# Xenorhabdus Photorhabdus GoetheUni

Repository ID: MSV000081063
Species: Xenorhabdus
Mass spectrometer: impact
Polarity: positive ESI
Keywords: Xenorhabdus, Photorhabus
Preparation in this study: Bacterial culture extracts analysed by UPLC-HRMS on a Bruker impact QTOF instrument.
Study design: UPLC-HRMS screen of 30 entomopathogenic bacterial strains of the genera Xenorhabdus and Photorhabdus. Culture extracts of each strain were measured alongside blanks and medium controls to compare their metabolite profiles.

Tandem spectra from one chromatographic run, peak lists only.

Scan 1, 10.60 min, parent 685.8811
peak | Product m/z | relative abundance
----- | ----- | -----
1 | 140.1055 | 13.1
2 | 168.1009 | 12.9
3 | 215.1387 | 6.3
4 | 239.1384 | 16.0
5 | 310.2115 | 5.1
6 | 338.2065 | 8.2
7 | 386.7068 | 3.4
8 | 507.7814 | 4.1
9 | 680.9099 | 8.4
10 | 681.4102 | 24.8
11 | 681.9113 | 9.3
12 | 682.4119 | 4.1
13 | 683.8865 | 6.1
14 | 685.8851 | 100.0

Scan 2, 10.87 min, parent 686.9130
peak | Product m/z | relative abundance
----- | ----- | -----
1 | 140.1046 | 4.0
2 | 154.1212 | 3.4
3 | 168.1013 | 9.2
4 | 182.1182 | 11.2
5 | 239.1400 | 7.4
6 | 253.1538 | 9.9
7 | 338.2067 | 3.4
8 | 352.2235 | 4.6
9 | 465.3085 | 3.4
10 | 637.3800 | 7.6
11 | 683.9055 | 12.1
12 | 684.4059 | 11.3
13 | 684.9027 | 4.5
14 | 686.9131 | 100.0

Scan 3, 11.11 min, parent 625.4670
peak | Product m/z | relative abundance
----- | ----- | -----
1 | 322.2133 | 11.0
2 | 324.2292 | 100.0
3 | 325.2327 | 19.7

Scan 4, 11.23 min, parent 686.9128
peak | Product m/z | relative abundance
----- | ----- | -----
1 | 133.0844 | 10.1
2 | 177.1121 | 4.6
3 | 182.1171 | 2.8
4 | 253.1546 | 3.9
5 | 324.2263 | 4.0
6 | 352.2232 | 5.8
7 | 503.3041 | 4.8
8 | 675.9257 | 2.6
9 | 676.4254 | 3.1
10 | 683.9039 | 10.8
11 | 684.4040 | 10.1
12 | 684.9046 | 3.9
13 | 685.4025 | 1.9
14 | 686.9145 | 100.0

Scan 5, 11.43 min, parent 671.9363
peak | Product m/z | relative abundance
----- | ----- | -----
1 | 168.1013 | 30.2
2 | 168.1377 | 22.7
3 | 196.1327 | 63.1
4 | 239.1387 | 45.5
5 | 253.1556 | 16.4
6 | 267.1695 | 84.6
7 | 338.2077 | 57.8
8 | 338.2425 | 40.8
9 | 366.2388 | 100.0
10 | 367.2395 | 16.3
11 | 374.2447 | 28.2
12 | 479.3218 | 37.1
13 | 664.9311 | 19.4
14 | 671.9377 | 43.5

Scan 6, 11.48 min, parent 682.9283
peak | Product m/z | relative abundance
----- | ----- | -----
1 | 154.1208 | 13.7
2 | 168.1390 | 32.7
3 | 180.1374 | 10.3
4 | 182.1160 | 14.8
5 | 196.1331 | 100.0
6 | 197.1368 | 20.9
7 | 267.1694 | 89.7
8 | 268.1733 | 18.3
9 | 338.2444 | 32.8
10 | 366.2395 | 63.2
11 | 367.2383 | 12.2
12 | 370.2708 | 25.1
13 | 441.2950 | 11.1
14 | 479.3228 | 20.2

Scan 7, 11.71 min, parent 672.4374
peak | Product m/z | relative abundance
----- | ----- | -----
1 | 168.0999 | 10.6
2 | 168.1386 | 38.0
3 | 169.0986 | 9.9
4 | 182.1168 | 9.9
5 | 196.1328 | 100.0
6 | 197.1352 | 10.2
7 | 215.1383 | 8.0
8 | 239.1389 | 11.2
9 | 267.1693 | 87.6
10 | 268.1733 | 14.4
11 | 286.1756 | 18.6
12 | 338.2418 | 27.4
13 | 366.2385 | 68.0
14 | 569.3634 | 9.3

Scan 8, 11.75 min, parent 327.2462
peak | Product m/z | relative abundance
----- | ----- | -----
1 | 105.0685 | 20.9
2 | 107.9647 | 4.3
3 | 120.0140 | 4.3
4 | 134.9997 | 5.2
5 | 184.2053 | 12.0
6 | 186.2211 | 100.0
7 | 187.2252 | 19.2
8 | 327.2494 | 20.0

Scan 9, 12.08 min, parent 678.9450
peak | Product m/z | relative abundance
----- | ----- | -----
1 | 119.0834 | 9.9
2 | 182.1538 | 29.1
3 | 210.1485 | 100.0
4 | 211.1519 | 10.0
5 | 215.1390 | 8.5
6 | 281.1862 | 83.1
7 | 282.1888 | 18.9
8 | 286.1752 | 12.7
9 | 352.2604 | 90.3
10 | 353.2642 | 29.8
11 | 357.2142 | 6.7
12 | 380.2541 | 37.0
13 | 381.2534 | 10.4
14 | 493.3370 | 14.0

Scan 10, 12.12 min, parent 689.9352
peak | Product m/z | relative abundance
----- | ----- | -----
1 | 182.1536 | 24.8
2 | 210.1486 | 71.8
3 | 211.1524 | 12.6
4 | 281.1850 | 100.0
5 | 282.1891 | 15.9
6 | 352.2583 | 40.3
7 | 353.2621 | 9.2
8 | 380.2542 | 89.3
9 | 381.2596 | 14.0
10 | 493.3379 | 39.9
11 | 494.3403 | 9.7
12 | 678.9485 | 24.0
13 | 679.4479 | 37.9
14 | 689.9360 | 30.2

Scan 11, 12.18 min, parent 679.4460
peak | Product m/z | relative abundance
----- | ----- | -----
1 | 119.0845 | 29.2
2 | 182.1547 | 22.5
3 | 210.1484 | 87.9
4 | 215.1408 | 17.3
5 | 226.9497 | 16.9
6 | 268.1686 | 10.2
7 | 281.1865 | 100.0
8 | 282.1878 | 13.1
9 | 286.1749 | 21.4
10 | 352.2581 | 30.1
11 | 380.2545 | 50.5
12 | 381.2578 | 15.6
13 | 493.3370 | 16.2
14 | 535.4723 | 10.7

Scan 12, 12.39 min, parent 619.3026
peak | Product m/z | relative abundance
----- | ----- | -----
1 | 119.0841 | 10.6
2 | 120.0876 | 3.4
3 | 216.9225 | 0.8
4 | 311.1680 | 1.1
5 | 312.1704 | 0.9
6 | 337.3058 | 0.7
7 | 437.1942 | 0.9
8 | 485.2310 | 1.1
9 | 598.3205 | 0.6
10 | 599.3235 | 0.6
11 | 601.2966 | 6.9
12 | 602.2986 | 3.1
13 | 603.3001 | 0.8
14 | 619.3054 | 100.0
